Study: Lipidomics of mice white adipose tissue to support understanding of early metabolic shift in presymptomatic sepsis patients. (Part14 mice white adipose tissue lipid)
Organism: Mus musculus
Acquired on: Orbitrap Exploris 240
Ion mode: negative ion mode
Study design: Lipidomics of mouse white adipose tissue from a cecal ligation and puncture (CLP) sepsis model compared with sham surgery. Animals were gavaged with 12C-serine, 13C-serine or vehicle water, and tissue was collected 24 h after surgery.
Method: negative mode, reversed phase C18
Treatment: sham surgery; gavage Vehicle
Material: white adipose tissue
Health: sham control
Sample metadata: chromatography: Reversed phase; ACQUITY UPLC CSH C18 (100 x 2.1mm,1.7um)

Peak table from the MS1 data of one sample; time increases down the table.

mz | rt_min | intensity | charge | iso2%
967.174 | 6.69 | 1.8e5 | 1 | 103
954.398 | 6.69 | 1.6e5 | 1 | -
815.553 | 6.70 | 5.3e5 | - | -
830.455 | 6.70 | 2.1e5 | 1 | -
859.533 | 6.71 | 3.9e5 | 1 | 33
512.166 | 6.71 | 3.1e5 | 1 | 35
877.523 | 6.71 | 3.0e5 | 1 | 17
794.555 | 6.71 | 2.1e5 | - | -
839.405 | 6.71 | 1.8e5 | - | -
826.560 | 6.72 | 1.0e6 | 1 | 18
502.138 | 6.72 | 3.5e5 | 1 | 64
314.078 | 6.72 | 1.7e5 | - | -
627.369 | 6.73 | 4.1e5 | 1 | -
229.874 | 6.73 | 2.7e5 | - | -
816.558 | 6.73 | 2.3e5 | 1 | -
636.264 | 6.74 | 6.3e5 | 1 | 62
623.395 | 6.74 | 4.6e5 | 1 | 21
909.550 | 6.75 | 5.3e5 | 1 | 21
758.534 | 6.75 | 5.0e5 | 1 | -
712.491 | 6.75 | 2.9e5 | 1 | -
727.107 | 6.76 | 1.3e6 | 1 | 49
630.228 | 6.76 | 2.0e5 | 1 | -
626.234 | 6.77 | 6.9e5 | 1 | 88
804.196 | 6.77 | 1.8e5 | - | -
918.547 | 6.79 | 8.2e5 | 1 | 17
738.507 | 6.79 | 4.5e5 | 1 | -
555.407 | 6.79 | 2.4e5 | 1 | -
1048.505 | 6.79 | 2.3e5 | 1 | 24
986.533 | 6.79 | 1.9e5 | 1 | 23
808.549 | 6.79 | 1.8e5 | - | -
840.530 | 6.80 | 2.8e5 | - | -
980.518 | 6.81 | 4.6e5 | 1 | -
968.102 | 6.81 | 1.7e5 | 1 | 43
810.565 | 6.82 | 4.2e5 | 1 | 11
976.131 | 6.82 | 1.9e5 | 1 | -
762.508 | 6.83 | 2.3e5 | 1 | -
1038.078 | 6.83 | 1.9e5 | 1 | -
803.104 | 6.84 | 1.2e6 | - | -
804.105 | 6.84 | 9.7e5 | 1 | 43
801.126 | 6.84 | 2.0e5 | 1 | -
931.134 | 6.85 | 2.7e5 | 1 | -
371.066 | 6.85 | 2.4e5 | - | -
929.131 | 6.85 | 2.1e5 | - | -
746.512 | 6.86 | 3.9e5 | 1 | 13
957.152 | 6.86 | 1.8e5 | 1 | 46
966.103 | 6.86 | 1.7e5 | 1 | -
1040.076 | 6.86 | 1.6e5 | 1 | 31
1007.148 | 6.87 | 3.2e5 | 1 | 80
956.151 | 6.87 | 1.8e5 | - | -
221.842 | 6.88 | 5.7e5 | - | -
930.132 | 6.88 | 1.7e5 | - | -
732.495 | 6.89 | 2.6e5 | 1 | -
207.837 | 6.90 | 3.7e5 | - | -
261.892 | 6.94 | 2.3e5 | - | -
257.819 | 6.95 | 1.6e5 | - | -
219.845 | 6.96 | 8.1e5 | - | -
664.333 | 6.96 | 2.1e5 | 1 | 72
702.267 | 6.96 | 2.0e5 | 1 | 96
698.293 | 6.96 | 1.9e5 | 1 | 61
760.554 | 6.98 | 4.1e5 | 1 | 13
967.174 | 6.98 | 2.5e5 | 1 | 92
788.544 | 6.99 | 8.3e5 | 1 | -
255.822 | 6.99 | 1.6e5 | - | -
877.125 | 7.00 | 3.5e5 | 1 | 74
734.294 | 7.00 | 2.3e5 | 1 | 91
744.497 | 7.00 | 2.2e5 | - | -
492.109 | 7.01 | 1.9e5 | - | -
494.106 | 7.01 | 1.8e5 | - | -
712.492 | 7.05 | 7.8e5 | 1 | 12
614.236 | 7.07 | 2.0e5 | 1 | 101
644.466 | 7.09 | 5.2e5 | 1 | 12
256.955 | 7.10 | 5.9e5 | - | -
974.489 | 7.11 | 5.4e5 | 1 | -
586.460 | 7.11 | 1.7e5 | 1 | 37
596.489 | 7.12 | 5.2e5 | 1 | -
1036.460 | 7.12 | 2.5e5 | 1 | -
1035.458 | 7.12 | 1.9e5 | - | -
990.463 | 7.12 | 1.8e5 | - | -
896.476 | 7.12 | 1.8e5 | 1 | -
977.133 | 7.12 | 1.7e5 | - | -
640.477 | 7.14 | 8.2e5 | - | -
562.461 | 7.14 | 5.5e5 | 1 | 33
912.518 | 7.14 | 4.8e5 | 1 | -
828.506 | 7.14 | 3.9e5 | 1 | -
730.251 | 7.14 | 3.7e5 | 1 | 24
793.534 | 7.14 | 2.9e5 | 1 | -
661.378 | 7.14 | 2.6e5 | 1 | 31
671.407 | 7.14 | 2.5e5 | 1 | -
664.477 | 7.14 | 2.5e5 | 1 | -
967.471 | 7.14 | 2.4e5 | 1 | 17
860.505 | 7.14 | 2.3e5 | 1 | 28
1042.477 | 7.14 | 2.2e5 | 1 | -
906.502 | 7.15 | 1.1e6 | 1 | 15
766.515 | 7.15 | 7.0e5 | 1 | 36
863.162 | 7.15 | 5.5e5 | 1 | 74
526.484 | 7.15 | 4.9e5 | 1 | -
891.191 | 7.15 | 2.8e5 | - | -
589.480 | 7.15 | 2.6e5 | 1 | -
981.521 | 7.15 | 2.4e5 | 1 | -
550.484 | 7.15 | 1.6e5 | 1 | -
898.087 | 7.16 | 8.8e5 | 1 | 48
585.329 | 7.16 | 4.3e5 | 1 | 23
727.108 | 7.16 | 3.0e5 | - | -
815.232 | 7.16 | 2.4e5 | 1 | 60
930.198 | 7.16 | 2.3e5 | 1 | 62
890.523 | 7.16 | 1.7e5 | 1 | 32
859.198 | 7.16 | 1.6e5 | 1 | 80
732.497 | 7.17 | 8.3e5 | 1 | 12
896.089 | 7.17 | 7.4e5 | 1 | -
720.222 | 7.17 | 3.5e5 | 1 | 56
641.480 | 7.17 | 3.1e5 | - | -
922.171 | 7.17 | 1.7e5 | 1 | -
966.131 | 7.17 | 1.6e5 | 1 | -
817.157 | 7.18 | 7.1e5 | 1 | 65
728.108 | 7.18 | 2.3e5 | 1 | 44
956.101 | 7.18 | 2.2e5 | 1 | 87
554.479 | 7.20 | 1.7e5 | 1 | -
738.507 | 7.22 | 4.6e5 | 1 | 14
953.536 | 7.22 | 4.0e5 | 1 | 19
1015.508 | 7.22 | 2.4e5 | 1 | -
803.104 | 7.23 | 2.4e5 | 1 | 64
893.155 | 7.24 | 7.7e5 | 1 | 74
297.047 | 7.25 | 4.4e5 | 1 | 15
371.066 | 7.25 | 3.2e5 | 1 | 24
1085.475 | 7.25 | 1.9e5 | - | -
814.560 | 7.25 | 1.7e5 | - | -
1028.233 | 7.25 | 1.6e5 | - | -
598.505 | 7.27 | 4.4e5 | 1 | -
962.534 | 7.28 | 3.6e5 | 1 | 24
666.493 | 7.28 | 3.5e5 | 1 | -
878.522 | 7.28 | 2.9e5 | 1 | -
910.522 | 7.28 | 2.1e5 | 1 | -
884.517 | 7.28 | 2.1e5 | - | -
940.540 | 7.28 | 1.6e5 | - | -
956.517 | 7.29 | 1.0e6 | 1 | 17
1086.475 | 7.29 | 2.3e5 | 1 | 27
1027.229 | 7.29 | 2.0e5 | - | -
1029.231 | 7.29 | 1.6e5 | 1 | -
830.494 | 7.30 | 2.9e5 | 1 | 17
1017.485 | 7.30 | 2.5e5 | 1 | 16
843.549 | 7.30 | 2.5e5 | - | -
1031.537 | 7.30 | 2.0e5 | 1 | -
946.491 | 7.30 | 1.8e5 | 1 | 50
760.513 | 7.31 | 5.9e5 | 1 | -
816.531 | 7.31 | 5.5e5 | 1 | 51
1024.504 | 7.31 | 4.0e5 | 1 | 24
892.464 | 7.31 | 1.8e5 | - | -
652.477 | 7.33 | 7.7e5 | 1 | 9
574.461 | 7.33 | 4.5e5 | 1 | 39
538.484 | 7.33 | 3.9e5 | 1 | -
601.480 | 7.34 | 2.3e5 | 1 | -
493.242 | 7.35 | 4.2e5 | - | -
673.377 | 7.35 | 2.8e5 | 1 | 32
683.406 | 7.35 | 1.7e5 | - | -
346.018 | 7.35 | 1.6e5 | - | -
746.512 | 7.40 | 3.7e5 | - | -
722.508 | 7.41 | 3.6e5 | 1 | -
709.501 | 7.41 | 2.6e5 | 1 | -
662.280 | 7.41 | 1.6e5 | - | -
652.251 | 7.43 | 2.5e5 | - | -
654.247 | 7.43 | 2.2e5 | 1 | 30
210.950 | 7.44 | 7.2e5 | - | -
708.497 | 7.44 | 5.6e5 | - | -
747.517 | 7.46 | 1.3e6 | 1 | 8
749.581 | 7.46 | 8.4e5 | 1 | -
263.889 | 7.46 | 1.8e5 | - | -
854.581 | 7.47 | 7.7e5 | - | -
861.550 | 7.48 | 2.2e5 | 1 | -
903.153 | 7.50 | 1.2e6 | 1 | 72
982.534 | 7.50 | 2.8e5 | 1 | -
892.171 | 7.50 | 2.2e5 | - | -
857.516 | 7.50 | 1.8e5 | - | -
864.575 | 7.50 | 1.6e5 | 1 | -
920.562 | 7.51 | 5.1e5 | 1 | 20
653.088 | 7.51 | 4.5e5 | 1 | 42
931.155 | 7.51 | 4.3e5 | 1 | -
580.495 | 7.51 | 4.2e5 | - | -
671.099 | 7.51 | 3.0e5 | 1 | 66
918.480 | 7.51 | 1.7e5 | - | -
842.547 | 7.51 | 1.7e5 | - | -
978.130 | 7.51 | 1.6e5 | - | -
203.087 | 7.52 | 7.2e5 | - | -
953.121 | 7.52 | 5.3e5 | 1 | 95
859.185 | 7.52 | 5.3e5 | 1 | 72
744.051 | 7.52 | 3.3e5 | 1 | -
930.112 | 7.52 | 3.2e5 | - | -
968.090 | 7.52 | 2.6e5 | 1 | 85
203.074 | 7.52 | 2.4e5 | - | -
880.153 | 7.52 | 2.3e5 | 1 | 61
853.134 | 7.52 | 2.1e5 | 1 | -
958.053 | 7.52 | 1.9e5 | - | -
856.511 | 7.52 | 1.9e5 | - | -
960.050 | 7.52 | 1.7e5 | - | -
922.076 | 7.53 | 1.2e6 | 1 | 98
894.157 | 7.53 | 7.1e5 | 1 | -
962.081 | 7.53 | 6.1e5 | 1 | 67
952.051 | 7.53 | 3.6e5 | 1 | 99
900.181 | 7.53 | 3.3e5 | 1 | -
855.133 | 7.53 | 2.5e5 | - | -
855.586 | 7.53 | 2.2e5 | - | -
648.481 | 7.53 | 1.9e5 | - | -
607.327 | 7.53 | 1.7e5 | - | -
946.154 | 7.53 | 1.6e5 | - | -
810.527 | 7.54 | 1.1e6 | 1 | 18
893.156 | 7.54 | 7.6e5 | - | -
299.002 | 7.54 | 3.2e5 | - | -
862.184 | 7.55 | 2.7e5 | - | -
655.065 | 7.55 | 2.2e5 | 1 | 54
696.497 | 7.56 | 6.8e5 | 1 | -
685.150 | 7.56 | 2.9e5 | 1 | 60
877.120 | 7.56 | 2.1e5 | 1 | -
744.562 | 7.56 | 2.0e5 | - | -
834.565 | 7.57 | 7.4e5 | 1 | -
805.569 | 7.57 | 5.9e5 | - | -
860.518 | 7.57 | 2.2e5 | - | -
993.486 | 7.58 | 2.2e5 | 1 | -
1007.536 | 7.58 | 2.0e5 | 1 | -
1061.474 | 7.58 | 2.0e5 | 1 | 52
938.534 | 7.59 | 4.7e5 | - | -
1068.492 | 7.59 | 2.2e5 | - | -
922.494 | 7.59 | 1.7e5 | - | -
968.174 | 7.59 | 1.6e5 | 1 | -
932.517 | 7.60 | 8.4e5 | 1 | 17
886.521 | 7.60 | 2.0e5 | 1 | -
764.545 | 7.60 | 1.7e5 | - | -
874.159 | 7.61 | 1.0e6 | 1 | 43
792.531 | 7.61 | 6.0e5 | 1 | 36
1000.504 | 7.61 | 4.2e5 | - | -
854.522 | 7.61 | 2.8e5 | 1 | -
819.550 | 7.61 | 2.4e5 | - | -
967.174 | 7.61 | 1.6e5 | - | -
658.482 | 7.62 | 5.4e5 | 1 | -
505.051 | 7.62 | 4.8e5 | 1 | 27
445.084 | 7.62 | 3.7e5 | 1 | 28
939.538 | 7.62 | 1.8e5 | - | -
793.168 | 7.64 | 1.3e6 | 1 | 92
871.184 | 7.64 | 1.1e6 | 1 | -
829.193 | 7.64 | 4.5e5 | 1 | 50
641.106 | 7.64 | 2.4e5 | - | -
900.120 | 7.64 | 1.8e5 | 1 | -
642.107 | 7.64 | 1.7e5 | 1 | -
820.188 | 7.65 | 7.1e5 | 1 | 57
594.123 | 7.65 | 4.9e5 | - | -
757.191 | 7.65 | 4.6e5 | - | -
758.192 | 7.65 | 3.8e5 | 1 | -
884.053 | 7.65 | 3.4e5 | 1 | 44
836.540 | 7.65 | 3.3e5 | 1 | 23
882.055 | 7.65 | 2.9e5 | 1 | -
1001.508 | 7.65 | 2.4e5 | - | -
780.576 | 7.66 | 5.2e5 | 1 | -
952.096 | 7.66 | 2.7e5 | 1 | -
648.301 | 7.69 | 7.8e5 | 1 | 63
638.273 | 7.69 | 5.5e5 | 1 | 85
658.330 | 7.69 | 3.3e5 | 1 | 30
652.297 | 7.69 | 1.6e5 | 1 | 27
642.269 | 7.71 | 2.9e5 | 1 | 37
231.917 | 7.71 | 2.1e5 | - | -
221.842 | 7.73 | 4.8e5 | - | -
219.845 | 7.74 | 7.4e5 | - | -
229.921 | 7.74 | 2.5e5 | - | -
217.866 | 7.78 | 3.0e5 | - | -
939.160 | 7.79 | 2.3e5 | 1 | 78
734.537 | 7.80 | 5.7e5 | 1 | 18
862.092 | 7.80 | 5.5e5 | 1 | 78
852.063 | 7.80 | 2.6e5 | 1 | 103
622.505 | 7.80 | 1.7e5 | 1 | -
843.167 | 7.81 | 4.9e5 | 1 | 57
738.313 | 7.81 | 3.8e5 | 1 | 58
872.119 | 7.81 | 3.0e5 | 1 | 59
964.550 | 7.81 | 1.9e5 | 1 | -
896.562 | 7.82 | 7.0e5 | 1 | 14
786.528 | 7.82 | 6.0e5 | 1 | -
521.082 | 7.82 | 5.9e5 | 1 | 31
958.533 | 7.82 | 3.9e5 | 1 | 21
948.182 | 7.82 | 3.1e5 | 1 | 42
818.547 | 7.82 | 2.5e5 | - | -
1026.521 | 7.82 | 2.2e5 | 1 | -
833.188 | 7.83 | 1.1e6 | 1 | 65
879.193 | 7.83 | 9.0e5 | 1 | 71
567.088 | 7.83 | 7.1e5 | 1 | 33
728.283 | 7.83 | 5.7e5 | 1 | 100
729.416 | 7.83 | 2.0e5 | 1 | -
936.452 | 7.83 | 1.9e5 | 1 | -
883.192 | 7.83 | 1.7e5 | - | -
803.105 | 7.84 | 6.4e5 | - | -
806.495 | 7.84 | 5.6e5 | 1 | -
804.106 | 7.84 | 5.3e5 | 1 | 38
878.591 | 7.84 | 2.0e5 | 1 | -
657.454 | 7.84 | 1.8e5 | 1 | -
869.165 | 7.85 | 4.9e5 | 1 | 86
863.162 | 7.85 | 2.4e5 | 1 | 80
932.100 | 7.85 | 1.8e5 | 1 | 68
868.465 | 7.87 | 3.5e5 | 1 | -
882.193 | 7.87 | 3.1e5 | - | -
947.181 | 7.88 | 3.3e5 | - | -
271.921 | 7.88 | 1.9e5 | - | -
492.109 | 7.88 | 1.6e5 | 1 | 94
764.544 | 7.89 | 6.2e5 | 1 | 14
205.840 | 7.89 | 4.2e5 | - | -
207.837 | 7.89 | 3.9e5 | - | -
628.251 | 7.89 | 1.7e5 | - | -
261.892 | 7.90 | 2.4e5 | - | -
580.495 | 7.93 | 2.4e5 | 1 | -
746.512 | 7.95 | 7.9e5 | 1 | 16
790.561 | 7.95 | 5.4e5 | - | -
854.590 | 7.95 | 4.2e5 | 1 | -
1068.065 | 7.95 | 4.0e5 | 1 | 70
440.888 | 7.95 | 2.0e5 | - | -
768.554 | 7.95 | 1.8e5 | 1 | -
1093.102 | 7.96 | 4.0e5 | 1 | 34
1066.068 | 7.96 | 2.3e5 | 1 | -
968.101 | 7.96 | 1.9e5 | 1 | -
994.201 | 7.96 | 1.6e5 | - | -
1134.150 | 7.96 | 1.6e5 | - | -
1091.106 | 7.97 | 4.3e5 | - | -
1120.136 | 7.97 | 2.3e5 | - | -
1072.180 | 7.97 | 2.2e5 | - | -
1110.107 | 7.97 | 1.9e5 | - | -
972.221 | 7.99 | 5.2e5 | - | -
372.901 | 7.99 | 1.7e5 | - | -
1084.131 | 7.99 | 1.6e5 | - | -
836.581 | 8.00 | 4.9e5 | - | -
1065.217 | 8.00 | 4.2e5 | 1 | -
955.124 | 8.00 | 4.1e5 | 1 | -
1028.098 | 8.00 | 2.1e5 | - | -
993.486 | 8.00 | 2.0e5 | - | -
979.230 | 8.01 | 1.1e6 | - | -
953.130 | 8.01 | 6.1e5 | - | -
1100.132 | 8.01 | 6.1e5 | - | -
998.123 | 8.01 | 3.8e5 | 1 | -
1064.226 | 8.01 | 3.7e5 | - | -
986.214 | 8.01 | 2.1e5 | - | -
315.058 | 8.01 | 1.9e5 | - | -
227.494 | 8.01 | 1.6e5 | - | -
237.812 | 8.01 | 1.6e5 | - | -
225.025 | 8.02 | 1.1e6 | - | -
1092.103 | 8.02 | 5.6e5 | - | -
1090.105 | 8.02 | 5.1e5 | - | -
1038.128 | 8.02 | 3.9e5 | - | -
1008.152 | 8.02 | 3.3e5 | - | -
671.118 | 8.02 | 3.0e5 | - | -
953.106 | 8.02 | 2.2e5 | - | -
1119.137 | 8.02 | 2.1e5 | - | -
934.524 | 8.02 | 1.7e5 | - | -
960.226 | 8.02 | 1.7e5 | - | -
1041.195 | 8.02 | 1.6e5 | - | -
932.517 | 8.03 | 8.4e5 | - | -
1103.132 | 8.03 | 4.2e5 | 1 | -
581.068 | 8.03 | 3.8e5 | - | -
1071.179 | 8.03 | 3.1e5 | - | -
729.178 | 8.03 | 2.6e5 | - | -
837.584 | 8.03 | 2.4e5 | - | -
993.200 | 8.03 | 1.9e5 | - | -
731.176 | 8.03 | 1.6e5 | - | -
971.223 | 8.04 | 9.9e5 | - | -
298.046 | 8.04 | 6.5e5 | - | -
980.229 | 8.04 | 5.7e5 | 1 | -
1063.228 | 8.04 | 5.1e5 | - | -
299.044 | 8.04 | 4.8e5 | - | -
1005.152 | 8.04 | 3.8e5 | 1 | -
976.233 | 8.04 | 3.4e5 | - | -
973.220 | 8.04 | 3.4e5 | - | -
854.522 | 8.04 | 3.0e5 | 1 | -
819.550 | 8.04 | 2.7e5 | - | -
1078.113 | 8.04 | 2.2e5 | - | -
860.518 | 8.04 | 2.2e5 | - | -
238.062 | 8.04 | 1.8e5 | - | -
696.497 | 8.05 | 1.1e6 | 1 | -
741.160 | 8.05 | 5.5e5 | 1 | -
938.534 | 8.05 | 4.8e5 | 1 | -
995.124 | 8.05 | 4.7e5 | 1 | 90
959.227 | 8.05 | 3.8e5 | - | -
317.072 | 8.05 | 2.2e5 | - | -
1068.493 | 8.05 | 2.0e5 | - | -
916.540 | 8.05 | 1.6e5 | - | -
507.121 | 8.06 | 8.8e5 | 1 | 29
1026.196 | 8.06 | 8.5e5 | 1 | -
579.070 | 8.06 | 6.7e5 | 1 | -
669.119 | 8.06 | 5.8e5 | 1 | -
792.530 | 8.06 | 5.2e5 | 1 | 34
841.578 | 8.06 | 3.0e5 | - | -
887.566 | 8.06 | 2.6e5 | 1 | -
996.196 | 8.06 | 2.6e5 | 1 | -
730.178 | 8.06 | 2.4e5 | - | -
995.197 | 8.06 | 2.3e5 | - | -
1067.206 | 8.06 | 2.2e5 | - | -
977.132 | 8.06 | 2.1e5 | 1 | -
1118.137 | 8.06 | 1.9e5 | - | -
1007.535 | 8.06 | 1.8e5 | - | -
655.159 | 8.06 | 1.6e5 | - | -
933.521 | 8.07 | 3.9e5 | - | -
1007.151 | 8.07 | 3.7e5 | - | -
1073.178 | 8.07 | 2.1e5 | - | -
803.513 | 8.07 | 1.7e5 | - | -
1048.159 | 8.08 | 3.9e5 | 1 | -
928.563 | 8.08 | 2.3e5 | - | -
1046.116 | 8.09 | 7.6e5 | 1 | -
1101.133 | 8.09 | 6.4e5 | 1 | -
1000.505 | 8.09 | 4.4e5 | 1 | -
840.575 | 8.09 | 4.3e5 | - | -
